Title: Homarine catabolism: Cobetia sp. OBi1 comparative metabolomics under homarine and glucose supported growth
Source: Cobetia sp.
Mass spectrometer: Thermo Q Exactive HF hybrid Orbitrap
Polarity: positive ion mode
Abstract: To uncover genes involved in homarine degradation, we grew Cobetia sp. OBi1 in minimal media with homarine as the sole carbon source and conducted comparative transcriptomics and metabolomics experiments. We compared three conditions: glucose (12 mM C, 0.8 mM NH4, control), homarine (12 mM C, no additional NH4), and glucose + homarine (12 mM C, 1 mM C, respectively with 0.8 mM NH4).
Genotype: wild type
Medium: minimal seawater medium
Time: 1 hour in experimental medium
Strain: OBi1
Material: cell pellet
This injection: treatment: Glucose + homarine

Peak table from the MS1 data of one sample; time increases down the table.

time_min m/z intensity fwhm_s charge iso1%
1.51 288.217 1.2e4 15 - -
1.54 685.204 1.8e4 9 - -
1.54 686.202 1.6e4 9 - -
1.54 488.301 1.2e4 9 - -
1.54 537.166 1.2e4 13 - -
1.54 330.264 1.1e4 89 - -
1.54 348.202 9.1e3 11 - -
1.54 332.207 8.5e3 8 - -
1.56 119.086 2.7e4 12 - -
1.56 304.176 2.3e4 9 - -
1.56 408.223 2.1e4 7 - -
1.56 135.080 1.1e4 14 - -
1.58 404.207 5.5e4 14 1 28
1.58 105.070 1.3e4 24 - -
1.58 120.056 1.2e4 20 - -
1.58 380.191 1.0e4 5 - -
1.58 269.211 1.0e4 8 - -
1.58 332.186 9.6e3 110 - -
1.59 300.217 5.4e4 7 1 18
1.59 445.234 3.1e4 12 1 24
1.59 387.180 2.9e4 12 1 24
1.59 255.159 1.5e4 7 - -
1.59 272.186 1.5e4 8 - -
1.59 316.212 1.2e4 21 - -
1.59 332.280 1.0e4 9 - -
1.59 334.223 8.9e3 57 - -
1.63 186.185 9.5e3 23 - -
1.65 171.138 9.9e3 121 - -
1.65 195.138 9.3e3 17 - -
1.65 181.122 8.5e3 13 - -
1.66 272.143 9.8e3 8 - -
1.66 101.060 9.6e3 12 - -
1.66 272.222 9.4e3 6 - -
1.68 284.186 1.2e4 6 - -
1.68 183.078 8.7e3 5 - -
1.68 663.453 8.0e3 6 - -
1.70 163.075 2.2e4 18 - -
1.70 123.081 2.1e4 27 - -
1.70 360.202 1.6e4 6 - -
1.70 172.170 1.3e4 12 - -
1.70 111.081 1.3e4 168 - -
1.70 191.164 1.0e4 14 - -
1.70 346.223 8.2e3 31 - -
1.70 139.112 7.8e3 10 - -
1.71 158.154 2.9e4 16 - -
1.71 113.060 2.0e4 9 - -
1.71 217.107 2.0e4 7 - -
1.71 192.138 1.5e4 12 - -
1.71 274.201 1.4e4 14 - -
1.71 207.159 1.3e4 6 - -
1.71 329.153 1.2e4 6 - -
1.71 239.128 1.0e4 11 - -
1.71 258.206 9.2e3 14 - -
1.71 113.046 9.1e3 19 - -
1.71 188.128 8.6e3 5 - -
1.71 208.191 8.1e3 9 - -
1.71 358.234 7.4e3 13 - -
1.73 183.138 1.2e4 6 - -
1.73 318.191 1.2e4 59 - -
1.73 245.186 1.1e4 9 - -
1.73 105.034 9.0e3 9 - -
1.73 234.134 8.8e3 5 - -
1.73 279.171 8.4e3 5 - -
1.73 139.075 8.4e3 23 - -
1.73 350.218 8.3e3 14 - -
1.73 90.055 7.9e3 12 - -
1.75 251.185 4.5e4 9 - -
1.75 149.060 1.1e4 14 - -
1.77 294.155 5.9e4 7 - -
1.77 95.086 2.5e4 36 - -
1.77 277.128 1.9e4 5 - -
1.77 299.110 1.6e4 6 - -
1.77 220.133 1.5e4 22 - -
1.77 123.117 1.4e4 17 - -
1.77 262.165 1.2e4 16 - -
1.77 164.136 1.0e4 7 - -
1.77 228.123 7.9e3 12 - -
1.78 305.243 1.0e4 4 - -
1.80 260.186 2.5e4 8 - -
1.80 163.148 1.5e4 5 - -
1.80 107.086 1.2e4 35 - -
1.80 288.181 8.8e3 32 - -
1.80 171.084 7.8e3 10 - -
1.80 227.109 7.5e3 38 - -
1.80 110.097 7.3e3 15 - -
1.82 302.244 7.2e4 7 1 18
1.82 198.185 4.7e4 7 - -
1.82 297.102 4.2e4 8 - -
1.82 266.173 2.7e4 7 - -
1.82 216.196 2.7e4 9 - -
1.82 180.175 2.5e4 7 - -
1.82 208.170 1.5e4 17 - -
1.82 246.170 1.5e4 11 - -
1.82 183.102 1.3e4 12 - -
1.82 136.112 1.1e4 23 - -
1.82 121.101 1.1e4 28 - -
1.82 124.112 9.8e3 25 - -
1.82 290.196 9.8e3 51 - -
1.82 193.095 9.6e3 25 - -
1.82 384.146 8.9e3 31 - -
1.82 352.233 8.8e3 12 - -
1.82 317.280 8.3e3 7 - -
1.82 150.128 7.7e3 28 - -
1.83 180.102 5.2e4 8 - -
1.83 476.306 3.2e4 10 1 20
1.83 120.081 2.6e4 10 - -
1.83 188.958 1.8e4 28 - -
1.83 149.117 1.4e4 9 - -
1.83 257.222 1.1e4 18 - -
1.83 209.154 1.1e4 16 - -
1.83 207.018 9.4e3 19 - -
1.83 227.164 9.2e3 8 - -
1.83 73.065 9.0e3 23 - -
1.83 261.254 8.2e3 5 - -
1.83 164.107 8.0e3 59 - -
1.85 432.281 7.6e4 9 1 18
1.85 174.149 3.6e4 10 - -
1.85 360.180 8.1e3 27 - -
1.85 155.107 8.1e3 13 - -
1.87 164.074 3.9e4 8 - -
1.87 193.144 3.3e4 8 - -
1.87 210.170 2.1e4 6 - -
1.87 231.170 1.9e4 10 - -
1.87 520.333 1.4e4 13 - -
1.87 187.079 1.3e4 5 - -
1.87 238.201 1.3e4 5 - -
1.87 274.165 8.2e3 6 - -
1.87 181.014 7.6e3 11 - -
1.88 137.096 7.4e3 6 - -
1.90 388.254 8.3e4 9 1 18
1.90 385.110 3.8e4 7 - -
1.90 383.102 3.4e4 7 - -
1.90 190.957 1.8e4 40 - -
1.90 152.128 1.2e4 4 - -
1.90 407.092 1.1e4 4 - -
1.90 405.086 9.9e3 4 - -
1.90 286.156 9.6e3 11 - -
1.90 354.939 9.1e3 13 - -
1.90 402.137 8.8e3 5 - -
1.90 394.353 8.7e3 29 - -
1.90 186.149 7.7e3 16 - -
1.92 135.102 3.4e4 9 - -
1.92 262.238 1.4e4 131 - -
1.94 212.165 6.1e4 7 - -
1.94 230.175 5.8e4 7 1 12
1.94 275.233 4.1e4 6 - -
1.94 218.175 1.6e4 11 - -
1.94 327.201 1.5e4 9 - -
1.94 202.086 1.4e4 11 - -
1.94 108.069 1.3e4 273 - -
1.94 443.032 9.3e3 23 - -
1.94 320.207 8.6e3 38 - -
1.95 157.170 3.6e4 111 - -
1.95 219.113 3.2e4 9 - -
1.95 347.243 1.4e4 8 - -
1.95 134.090 1.3e4 14 - -
1.95 152.107 1.3e4 39 - -
1.95 184.170 1.2e4 10 - -
1.95 237.946 8.0e3 9 - -
1.95 135.097 7.7e3 13 - -
1.95 227.102 7.4e3 13 - -
1.97 166.059 9.0e3 46 - -
1.99 101.060 7.8e3 16 - -
2.00 283.175 3.3e4 7 - -
2.00 343.296 2.9e4 24 - -
2.00 195.081 2.6e4 9 - -
2.00 143.107 2.0e4 8 - -
2.00 447.347 1.4e4 254 - -
2.00 279.019 9.2e3 39 - -
2.00 156.081 8.5e3 12 - -
2.00 171.186 7.6e3 6 - -
2.02 192.160 3.8e4 8 - -
2.02 158.097 1.0e4 62 - -
2.02 218.211 9.3e3 23 - -
2.02 163.123 9.2e3 10 - -
2.02 182.118 8.1e3 28 - -
2.02 240.232 7.9e3 15 - -
2.02 315.158 7.4e3 10 - -
2.04 196.097 8.0e4 8 - -
2.04 136.076 2.6e4 14 - -
2.04 137.060 1.1e4 10 - -
2.04 185.117 1.1e4 23 - -
2.06 130.065 1.4e4 30 - -
2.06 304.285 8.2e3 22 - -
2.06 319.055 8.0e3 12 - -
2.07 256.176 8.2e4 8 1 15
2.07 248.186 2.1e4 8 - -
2.07 167.107 1.7e4 15 - -
2.09 123.080 1.4e4 4 - -
2.11 296.141 1.6e4 11 - -
2.11 200.237 7.6e3 8 - -
2.11 186.185 7.5e3 13 - -
2.12 198.149 4.9e4 7 - -
2.12 261.217 3.0e4 6 - -
2.12 210.106 8.1e3 4 - -
2.12 552.871 7.5e3 17 - -
2.14 216.160 3.9e4 5 - -
2.14 123.081 1.5e4 6 - -
2.14 170.154 8.3e3 4 - -
2.14 332.186 8.0e3 7 - -
2.14 185.184 7.7e3 14 - -
2.14 299.149 7.6e3 8 - -
2.14 251.985 7.6e3 8 - -
2.16 255.091 2.4e4 7 - -
2.16 237.123 1.9e4 11 - -
2.16 344.207 1.7e4 10 - -
2.16 148.061 1.4e4 6 - -
2.16 339.088 1.2e4 23 - -
2.16 150.091 1.0e4 124 - -
2.16 399.972 9.0e3 9 - -
2.16 663.454 8.9e3 17 - -
2.16 306.181 8.7e3 26 - -
2.16 199.144 7.7e3 21 - -
2.18 240.181 3.8e4 6 - -
2.18 115.095 2.7e4 11 - -
2.18 214.050 1.7e4 11 - -
2.18 133.086 1.6e4 11 - -
2.18 123.100 8.2e3 75 - -
2.18 207.018 8.1e3 8 - -
2.18 371.327 7.9e3 26 - -
2.19 200.071 9.6e3 8 - -
2.19 361.113 9.4e3 4 - -
2.19 136.112 9.0e3 47 - -
2.21 141.066 3.3e4 6 - -
2.21 142.086 1.8e4 16 - -
2.21 183.149 7.9e3 31 - -
2.23 464.235 1.0e4 8 - -
2.23 204.124 9.6e3 9 - -
2.24 261.121 4.8e4 9 - -
2.24 285.201 3.3e4 6 - -
2.24 229.064 2.3e4 6 - -
2.24 308.207 2.1e4 5 - -
2.24 181.026 2.0e4 4 - -
2.24 285.131 2.0e4 4 - -
2.24 463.229 1.7e4 7 - -
2.24 316.285 1.3e4 13 - -
2.24 85.040 1.1e4 62 - -
2.24 277.095 1.1e4 9 - -
2.24 384.358 9.7e3 48 - -
2.24 182.093 7.8e3 5 - -
2.26 140.034 9.1e4 5 - -
2.26 134.081 7.1e4 5 - -
2.26 267.145 6.6e4 4 - -
2.26 147.055 5.8e4 8 - -
2.26 328.164 5.2e4 4 - -
2.26 229.155 3.9e4 7 - -
2.26 287.136 3.4e4 4 - -
2.26 233.150 3.3e4 4 - -
2.26 203.139 3.2e4 4 - -
2.26 254.150 3.1e4 6 - -
2.26 116.071 2.8e4 8 - -
2.26 315.158 2.8e4 6 - -
2.26 280.175 2.7e4 4 - -
2.26 227.139 2.3e4 6 - -
2.26 256.166 2.0e4 13 - -
2.26 258.279 1.6e4 28 - -
2.26 232.154 1.4e4 7 - -
2.26 300.192 1.4e4 5 - -
2.26 297.192 1.2e4 4 - -
2.26 612.307 1.1e4 4 - -
2.26 262.165 1.0e4 18 - -
2.26 155.107 8.3e3 8 - -
2.26 227.128 8.2e3 4 - -
2.26 130.050 8.2e3 55 - -
2.28 315.191 8.8e4 4 - -
2.28 174.055 8.5e4 4 - -
2.28 196.155 8.4e4 3 - -
2.28 654.267 7.7e4 5 1 31
2.28 233.186 7.5e4 4 - -
2.28 247.167 7.1e4 5 - -
2.28 215.139 6.1e4 5 - -
2.28 142.123 4.9e4 5 - -
2.28 152.071 4.6e4 4 - -
2.28 90.055 4.4e4 5 - -
2.28 166.086 3.9e4 4 - -
2.28 209.104 3.9e4 4 - -
2.28 463.161 3.7e4 4 - -
2.28 124.076 3.5e4 10 - -
2.28 313.178 3.4e4 5 - -
2.28 190.050 3.4e4 116 - -
2.28 358.236 3.2e4 6 - -
2.28 110.060 3.2e4 8 - -
2.28 193.103 2.9e4 3 - -
2.28 189.123 2.9e4 4 - -
2.28 184.133 2.7e4 5 - -
2.28 89.060 2.6e4 6 - -
2.28 134.090 2.3e4 3 - -
2.28 286.176 2.2e4 4 - -
2.28 210.113 2.0e4 3 - -
2.28 228.123 1.8e4 6 - -
2.28 187.144 1.7e4 7 - -
2.28 259.075 1.6e4 10 - -
2.28 123.081 1.5e4 15 - -
2.28 172.097 1.5e4 29 - -
2.28 153.102 1.4e4 33 - -
2.28 197.128 1.3e4 15 - -
2.28 198.113 1.2e4 9 - -
2.28 125.096 1.2e4 10 - -
2.28 211.108 1.2e4 28 - -
2.28 186.113 1.2e4 5 - -
2.28 200.128 1.2e4 15 - -
2.28 144.102 1.1e4 43 - -
2.28 160.097 9.3e3 14 - -
2.28 139.087 8.9e3 18 - -
2.28 137.071 8.4e3 18 - -
2.28 216.123 8.3e3 8 - -
2.28 89.073 8.3e3 18 - -
2.30 112.087 9.3e4 4 - -
2.30 73.077 8.5e4 4 - -
2.30 188.128 7.7e4 4 - -
2.30 670.372 7.3e4 7 1 31
2.30 140.082 4.1e4 6 - -
2.30 102.067 4.0e4 6 - -
2.30 122.071 3.1e4 10 - -
2.30 647.296 3.0e4 10 1 41
2.30 89.071 2.9e4 24 - -
2.30 117.066 2.0e4 12 - -
2.30 145.097 1.8e4 19 - -
2.30 154.086 1.7e4 11 - -
2.30 165.113 1.6e4 13 - -
2.30 676.249 1.4e4 7 - -
2.30 277.085 1.2e4 5 - -
2.30 157.097 8.9e3 14 - -
2.31 315.301 2.2e4 20 - -
2.31 139.018 1.5e4 25 - -
2.31 226.211 1.2e4 51 - -
2.31 185.128 1.2e4 18 - -
2.33 147.080 1.5e4 38 - -
2.33 120.091 9.0e3 44 - -
2.33 212.033 7.4e3 7 - -
2.35 135.048 1.1e4 94 - -
2.35 130.123 7.8e3 13 - -
2.36 225.207 8.3e4 83 - -
2.36 194.118 6.9e4 278 - -
2.36 94.046 1.2e4 89 - -
2.36 113.060 9.4e3 104 - -
2.36 207.018 9.0e3 61 - -
2.36 174.185 8.7e3 42 - -
2.36 147.977 7.7e3 18 - -
2.38 128.954 4.1e4 32 - -
2.38 164.067 2.5e4 34 - -
2.38 193.095 1.7e4 25 - -
2.38 299.100 1.2e4 26 - -
2.38 221.897 1.0e4 30 - -
2.38 129.077 8.6e3 5 - -
2.38 183.115 7.9e3 6 - -
2.38 139.988 7.5e3 5 - -
2.38 149.117 7.4e3 5 - -
2.40 145.986 7.9e4 130 - -
2.40 96.045 7.7e4 6 - -
2.40 230.248 6.5e4 166 - -
2.40 236.916 1.5e4 36 - -
2.40 251.223 1.1e4 187 - -
2.40 140.986 9.5e3 22 - -
2.41 250.051 3.0e4 154 - -
2.41 400.888 1.7e4 109 - -
2.41 256.059 7.7e3 17 - -
2.43 103.956 3.6e4 68 - -
2.43 250.942 2.8e4 40 - -
2.43 322.847 1.2e4 39 - -
2.43 192.889 1.0e4 27 - -
2.43 445.165 9.4e3 35 - -
2.43 372.961 7.9e3 8 - -
2.45 298.097 8.4e4 23 - -
2.45 411.989 6.3e4 154 - -
2.45 237.911 6.0e4 35 - -
2.45 130.967 2.1e4 42 - -
2.45 141.113 1.6e4 105 - -
2.45 324.846 1.4e4 30 - -
2.45 132.965 1.3e4 30 - -
2.45 237.946 1.2e4 54 - -
2.45 166.059 1.1e4 113 - -
2.45 326.844 1.0e4 10 - -
2.45 194.887 8.7e3 27 - -
2.45 233.112 8.5e3 33 - -
2.45 312.910 7.4e3 9 - -
2.46 127.073 7.2e4 301 - -
2.46 162.009 5.3e4 129 - -
2.46 413.988 2.9e4 151 - -
2.46 252.940 2.2e4 43 - -
2.46 219.899 1.5e4 30 - -
2.46 112.112 1.1e4 61 - -
2.46 442.869 1.1e4 52 - -
2.46 183.169 9.1e3 24 - -
2.46 310.926 8.0e3 60 - -
2.46 444.867 7.6e3 18 - -
2.46 278.903 7.5e3 11 - -
2.48 145.979 1.5e4 41 - -
2.48 370.963 1.4e4 145 - -
2.48 423.183 1.3e4 67 - -
2.48 113.046 9.8e3 27 - -
2.48 304.175 7.8e3 8 - -
2.50 78.956 1.1e4 48 - -
2.50 231.251 1.0e4 157 - -
2.52 164.007 2.6e4 140 - -
2.52 189.020 1.4e4 62 - -
2.52 399.972 1.3e4 35 - -
2.52 73.065 7.3e3 11 - -
2.53 150.027 9.8e3 122 - -
2.53 158.097 8.2e3 32 - -
